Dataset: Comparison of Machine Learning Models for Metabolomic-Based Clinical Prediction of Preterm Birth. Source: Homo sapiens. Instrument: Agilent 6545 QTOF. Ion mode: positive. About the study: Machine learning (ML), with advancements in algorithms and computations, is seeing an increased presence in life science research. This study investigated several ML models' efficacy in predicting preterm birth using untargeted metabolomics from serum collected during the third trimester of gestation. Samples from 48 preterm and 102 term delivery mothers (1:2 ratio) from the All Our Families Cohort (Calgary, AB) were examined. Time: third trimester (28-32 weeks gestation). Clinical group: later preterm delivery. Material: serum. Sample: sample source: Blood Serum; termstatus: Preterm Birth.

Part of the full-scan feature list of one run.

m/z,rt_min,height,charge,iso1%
437.223,3.93,6.0e2,-,-
225.159,3.94,3.5e3,-,-
289.124,3.94,2.3e3,-,-
88.039,3.94,1.2e3,-,-
521.294,3.94,1.0e3,-,-
122.096,3.95,4.8e3,-,-
147.041,3.95,2.0e3,-,-
194.117,3.95,1.8e3,-,-
445.230,3.95,1.1e3,-,-
650.311,3.95,8.0e2,1,41
125.541,3.95,7.9e2,-,-
265.153,3.95,7.1e2,-,-
146.056,3.95,6.3e2,-,-
123.080,3.96,2.8e3,-,-
247.078,3.96,1.4e3,-,-
303.131,3.96,1.4e3,-,-
255.169,3.96,1.3e3,-,-
160.133,3.96,1.2e3,-,-
191.030,3.96,9.2e2,-,-
344.226,3.96,7.9e2,-,-
176.068,3.96,2.1e3,-,-
211.057,3.96,1.6e3,-,-
320.124,3.96,1.3e3,-,-
105.033,3.96,1.2e3,-,-
206.012,3.96,9.8e2,-,-
142.122,3.96,6.0e2,-,-
101.020,3.97,1.7e3,-,-
163.039,3.97,1.4e3,-,-
124.076,3.97,1.1e3,-,-
345.177,3.97,1.0e3,-,-
263.073,3.97,3.2e3,1,9
170.081,3.97,1.5e3,-,-
499.251,3.98,1.5e3,1,22
589.318,3.99,3.1e3,-,-
183.101,3.99,3.7e3,1,11
183.063,3.99,2.8e3,-,-
284.159,3.99,9.0e2,-,-
654.346,4.00,2.5e3,1,31
360.195,4.00,1.3e3,-,-
203.029,4.00,1.1e3,-,-
686.370,4.00,6.0e2,-,-
175.034,4.00,4.7e3,1,10
388.219,4.00,3.1e3,-,-
137.534,4.00,2.0e3,-,-
764.429,4.00,1.9e3,-,-
543.277,4.00,1.6e3,-,-
478.250,4.00,1.4e3,-,-
590.322,4.00,8.1e2,-,-
559.308,4.01,3.5e3,-,-
158.048,4.01,2.8e3,2,18
189.013,4.01,2.0e3,-,-
444.245,4.01,7.1e2,-,-
601.319,4.01,6.5e2,-,-
658.366,4.01,6.0e2,1,58
305.147,4.01,1.4e3,1,19
151.073,4.01,1.3e3,-,-
283.114,4.01,1.3e3,-,-
557.293,4.01,9.8e2,1,38
335.156,4.01,7.6e2,-,-
265.104,4.01,7.3e2,-,-
427.230,4.01,6.8e2,-,-
548.292,4.01,6.7e2,1,32
728.382,4.02,1.9e3,1,31
386.203,4.02,1.9e3,1,28
612.334,4.02,1.1e3,1,36
839.450,4.02,1.1e3,-,-
603.333,4.02,7.1e2,-,-
631.329,4.02,6.4e2,-,-
179.067,4.02,3.9e3,1,9
198.110,4.02,2.2e3,-,-
158.117,4.02,1.7e3,-,-
363.161,4.02,1.2e3,-,-
307.161,4.02,1.0e3,-,-
560.311,4.02,9.5e2,-,-
277.117,4.02,6.7e2,-,-
239.088,4.03,4.6e3,1,11
700.387,4.03,3.8e3,1,33
269.136,4.03,1.1e3,-,-
290.158,4.03,9.0e2,-,-
255.120,4.04,3.0e3,-,-
253.104,4.04,2.8e3,1,17
192.100,4.04,8.2e2,-,-
667.376,4.04,1.3e3,-,-
95.086,4.04,1.3e3,-,-
317.153,4.05,6.8e2,-,-
196.058,4.05,2.5e3,-,-
297.129,4.05,1.6e3,1,17
251.088,4.05,1.1e3,-,-
303.139,4.05,6.6e2,-,-
213.073,4.06,2.5e3,-,-
524.282,4.06,2.3e3,-,-
189.050,4.06,1.5e3,-,-
536.269,4.06,1.3e3,-,-
174.112,4.06,6.8e2,-,-
183.033,4.06,6.5e2,-,-
463.289,4.07,1.0e3,1,28
308.688,4.08,8.1e2,-,-
525.284,4.08,7.2e2,-,-
165.048,4.09,1.5e3,-,-
100.075,4.09,1.5e3,-,-
616.368,4.09,1.4e3,1,39
293.184,4.09,8.5e2,-,-
211.057,4.09,2.6e3,-,-
97.065,4.09,1.2e3,-,-
366.237,4.10,4.4e3,-,-
275.079,4.10,1.1e3,-,-
753.447,4.10,7.0e2,-,-
542.300,4.10,2.2e3,-,-
414.198,4.10,8.5e2,-,-
115.040,4.10,8.2e2,-,-
209.078,4.11,4.2e3,-,-
185.079,4.11,2.9e3,-,-
442.241,4.11,6.8e2,-,-
219.098,4.11,6.1e2,-,-
594.324,4.11,2.8e3,1,29
640.359,4.11,2.7e3,1,21
138.054,4.11,1.1e3,-,-
127.039,4.11,9.7e2,-,-
113.023,4.11,8.3e2,-,-
160.037,4.11,7.2e2,-,-
441.245,4.12,2.1e3,-,-
316.685,4.12,6.4e2,-,-
402.198,4.12,6.1e2,-,-
289.151,4.12,1.0e3,-,-
632.362,4.12,7.6e2,-,-
398.203,4.12,6.7e2,-,-
243.083,4.13,1.5e3,-,-
255.083,4.13,1.2e3,-,-
147.030,4.13,9.7e2,-,-
127.055,4.13,9.7e2,-,-
227.125,4.13,1.1e3,-,-
161.560,4.13,6.3e2,-,-
254.136,4.14,1.0e3,-,-
307.161,4.14,9.5e2,-,-
778.444,4.14,9.4e2,-,-
237.072,4.14,7.3e2,-,-
472.240,4.14,7.2e2,-,-
211.143,4.14,7.1e2,-,-
251.124,4.15,2.7e3,-,-
202.084,4.15,1.6e3,-,-
207.099,4.15,6.5e2,-,-
186.068,4.15,1.7e3,-,-
95.049,4.15,1.0e3,-,-
153.090,4.15,6.2e2,-,-
163.073,4.16,3.0e3,1,13
203.138,4.16,1.5e3,-,-
201.109,4.16,1.2e3,-,-
177.100,4.16,9.9e2,-,-
141.091,4.16,9.1e2,-,-
112.533,4.17,8.1e2,-,-
753.449,4.17,2.3e3,1,33
221.128,4.17,1.8e3,1,22
189.050,4.17,1.7e3,-,-
127.074,4.17,1.4e3,-,-
205.084,4.17,1.2e3,-,-
263.138,4.17,7.4e2,-,-
202.596,4.18,8.1e2,-,-
183.033,4.18,7.9e2,-,-
257.098,4.18,2.0e3,-,-
253.153,4.18,1.1e3,-,-
305.147,4.18,8.5e2,-,-
149.023,4.18,6.9e2,-,-
626.350,4.19,3.9e3,1,31
287.100,4.19,3.8e3,1,13
263.052,4.19,3.2e3,1,13
195.063,4.19,1.2e3,-,-
509.271,4.19,1.0e3,-,-
223.060,4.19,7.9e2,-,-
173.080,4.19,6.0e2,-,-
539.268,4.20,4.7e3,2,52
811.455,4.20,3.1e3,1,40
333.147,4.20,3.0e3,1,17
207.101,4.20,1.5e3,-,-
165.052,4.20,1.5e3,-,-
202.047,4.20,1.2e3,-,-
135.080,4.20,6.9e2,-,-
160.133,4.20,2.6e3,-,-
105.033,4.20,2.5e3,-,-
114.128,4.20,9.5e2,-,-
345.177,4.20,8.8e2,-,-
224.029,4.20,7.5e2,-,-
180.065,4.21,1.7e3,-,-
372.497,4.21,7.7e2,3,49
714.401,4.21,7.1e2,-,-
197.115,4.21,2.6e3,-,-
191.029,4.21,7.2e2,-,-
350.206,4.21,6.9e2,-,-
291.167,4.22,1.5e3,1,24
193.143,4.22,2.0e3,-,-
364.222,4.22,1.3e3,-,-
227.149,4.22,1.2e3,-,-
407.187,4.22,7.5e2,-,-
148.562,4.23,1.7e3,-,-
301.094,4.23,9.9e2,-,-
654.370,4.23,6.9e2,-,-
610.319,4.23,8.6e2,1,39
222.148,4.23,7.3e2,-,-
123.080,4.24,2.4e3,-,-
287.143,4.24,1.2e3,-,-
614.779,4.24,9.5e2,2,67
513.303,4.24,9.5e2,-,-
727.436,4.24,7.9e2,-,-
670.376,4.25,2.8e3,-,-
235.094,4.25,2.3e3,1,16
166.086,4.25,6.1e2,-,-
705.392,4.25,1.9e3,-,-
635.350,4.25,1.7e3,-,-
217.097,4.25,1.6e3,-,-
723.402,4.25,9.6e2,1,45
294.085,4.25,9.4e2,-,-
415.511,4.25,9.0e2,3,88
402.861,4.25,6.6e2,3,59
116.550,4.25,6.2e2,-,-
497.271,4.26,2.0e3,1,32
361.151,4.26,1.4e3,-,-
129.091,4.26,1.1e3,-,-
353.490,4.26,9.1e2,3,58
950.517,4.26,8.9e2,1,51
521.748,4.26,8.2e2,2,46
253.140,4.26,1.1e3,-,-
752.432,4.26,7.1e2,-,-
675.816,4.27,2.6e3,2,67
671.379,4.27,9.6e2,-,-
889.512,4.27,6.7e2,-,-
653.368,4.27,2.4e3,-,-
207.062,4.27,2.2e3,-,-
632.300,4.27,2.0e3,2,69
668.362,4.27,9.6e2,-,-
636.352,4.27,7.0e2,-,-
765.417,4.28,1.4e3,1,42
175.073,4.28,1.1e3,-,-
179.154,4.28,9.0e2,-,-
209.078,4.28,4.2e3,1,9
751.427,4.28,2.7e3,-,-
706.395,4.28,8.0e2,-,-
555.312,4.28,7.7e2,1,40
162.127,4.28,6.9e2,-,-
109.064,4.28,6.6e2,-,-
169.086,4.29,2.4e3,-,-
269.099,4.29,9.6e2,-,-
227.088,4.30,2.7e3,-,-
208.094,4.30,2.2e3,-,-
177.051,4.30,2.2e3,-,-
273.130,4.30,1.9e3,-,-
152.070,4.30,1.6e3,-,-
319.167,4.30,9.0e2,-,-
372.219,4.30,8.7e2,-,-
737.419,4.31,3.1e3,1,35
135.080,4.31,1.6e3,-,-
923.526,4.31,1.3e3,1,30
876.488,4.31,1.2e3,-,-
363.197,4.31,3.7e3,1,15
552.313,4.31,1.7e3,-,-
194.115,4.31,9.0e2,-,-
224.126,4.31,6.6e2,-,-
574.357,4.31,6.3e2,-,-
254.174,4.32,7.4e2,-,-
432.278,4.32,6.4e2,-,-
175.034,4.32,4.5e3,1,7
234.109,4.32,4.0e3,1,13
267.120,4.32,2.6e3,1,16
781.444,4.32,2.6e3,-,-
271.114,4.32,1.2e3,-,-
397.243,4.32,9.8e2,-,-
254.135,4.33,2.9e3,-,-
456.249,4.33,9.8e2,-,-
170.095,4.33,6.4e2,-,-
922.523,4.33,2.9e3,-,-
202.180,4.33,1.1e3,-,-
209.114,4.33,1.1e3,-,-
386.203,4.34,1.3e3,-,-
782.447,4.34,9.2e2,-,-
174.068,4.34,8.9e2,-,-
214.105,4.35,2.4e3,-,-
733.329,4.35,1.5e3,2,84
430.746,4.35,6.6e2,-,-
212.097,4.36,6.2e2,-,-
419.756,4.36,1.5e3,2,51
880.502,4.36,6.9e2,-,-
154.086,4.37,3.3e3,1,13
247.141,4.37,1.1e3,-,-
620.339,4.37,9.0e2,1,49
779.433,4.37,7.8e2,-,-
189.050,4.37,7.6e2,-,-
583.310,4.37,7.2e2,-,-
825.469,4.37,7.0e2,-,-
196.094,4.37,4.2e3,-,-
400.219,4.37,1.8e3,-,-
114.091,4.37,1.4e3,-,-
179.067,4.37,1.0e3,-,-
136.075,4.37,7.1e2,-,-
303.140,4.38,2.6e3,1,14
217.099,4.38,7.1e2,-,-
166.123,4.39,3.4e3,1,11
120.055,4.39,1.1e3,-,-
441.738,4.39,6.4e2,-,-
816.460,4.39,1.2e3,-,-
721.388,4.39,6.4e2,1,48
624.335,4.39,6.0e2,1,49
161.057,4.40,8.9e2,-,-
427.753,4.40,8.1e2,-,-
477.305,4.41,4.2e3,-,-
235.070,4.41,1.5e3,-,-
293.083,4.41,1.3e3,-,-
497.773,4.41,7.2e2,-,-
377.177,4.41,9.1e2,-,-
284.146,4.42,2.2e3,1,15
230.084,4.42,8.3e2,-,-
380.252,4.42,7.0e2,-,-
666.380,4.42,6.9e2,-,-
478.308,4.43,1.1e3,-,-
225.073,4.43,3.0e3,-,-
255.120,4.43,2.1e3,-,-
252.066,4.43,1.8e3,-,-
183.101,4.43,1.5e3,-,-
303.166,4.43,1.2e3,-,-
506.276,4.43,9.4e2,2,62
990.568,4.44,1.9e3,1,26
475.290,4.44,1.6e3,2,53
111.116,4.44,1.1e3,-,-
663.381,4.44,1.0e3,-,-
528.288,4.44,6.0e2,-,-
263.115,4.44,2.5e3,3,39
394.167,4.44,1.8e3,2,37
486.280,4.44,1.0e3,2,55
771.362,4.44,9.0e2,1,35
746.418,4.45,1.4e3,1,46
516.758,4.45,7.3e2,2,61
989.565,4.46,4.1e3,-,-
973.563,4.46,1.6e3,1,26
171.099,4.46,1.4e3,-,-
456.261,4.46,1.4e3,-,-
248.125,4.46,8.5e2,-,-
649.368,4.46,6.0e2,-,-
253.152,4.46,9.9e2,-,-
139.075,4.46,8.6e2,-,-
892.512,4.47,1.9e3,1,45
927.528,4.47,7.2e2,-,-
476.298,4.47,6.9e2,-,-
153.090,4.47,6.9e2,-,-
242.149,4.47,6.2e2,-,-
874.502,4.48,4.1e3,1,44
257.098,4.48,2.0e3,-,-
848.487,4.48,2.0e3,-,-
209.115,4.48,1.5e3,-,-
254.174,4.48,9.0e2,-,-
251.088,4.48,8.8e2,-,-
987.561,4.48,8.1e2,-,-
694.379,4.48,6.5e2,-,-
494.274,4.48,6.1e2,-,-
407.223,4.48,1.9e3,1,24
258.131,4.48,1.3e3,-,-
285.129,4.48,9.6e2,-,-
223.153,4.49,2.4e3,-,-
890.501,4.49,7.0e2,-,-
126.090,4.49,6.2e2,-,-
240.180,4.49,4.7e3,1,11
331.171,4.49,7.4e2,-,-
185.128,4.50,3.6e3,1,11
254.135,4.50,2.0e3,-,-
511.287,4.50,1.4e3,1,44
344.193,4.50,1.3e3,-,-
849.489,4.50,9.6e2,-,-
232.154,4.50,6.2e2,-,-
194.115,4.51,2.1e3,-,-
175.074,4.51,2.1e3,-,-
120.080,4.51,1.7e3,-,-
561.810,4.52,1.2e3,-,-
301.151,4.52,6.1e2,-,-
207.098,4.52,1.4e3,-,-
505.270,4.53,6.5e2,-,-
191.997,4.53,6.0e2,-,-
197.115,4.53,2.4e3,1,16
567.329,4.53,1.5e3,-,-
552.806,4.53,1.5e3,2,75
530.824,4.54,1.3e3,2,72
617.846,4.54,8.6e2,-,-
568.789,4.54,8.2e2,-,-
560.805,4.54,7.1e2,-,-
541.814,4.54,8.8e2,2,72
166.086,4.54,8.3e2,-,-
562.312,4.54,7.9e2,-,-
191.029,4.54,7.3e2,-,-
774.448,4.54,6.2e2,-,-
229.105,4.55,3.8e3,1,12
857.486,4.55,8.0e2,-,-
731.407,4.55,8.3e2,-,-
123.044,4.55,6.1e2,-,-
985.570,4.56,2.6e3,1,52
608.339,4.56,2.1e3,2,52
960.556,4.56,8.3e2,-,-
170.118,4.57,2.8e3,1,10
313.663,4.57,9.3e2,2,39
142.122,4.57,8.9e2,-,-
386.203,4.57,4.0e3,1,16
269.099,4.57,2.3e3,-,-
248.125,4.57,2.0e3,-,-
253.141,4.57,1.4e3,-,-
188.128,4.57,9.4e2,-,-
609.343,4.57,9.3e2,-,-
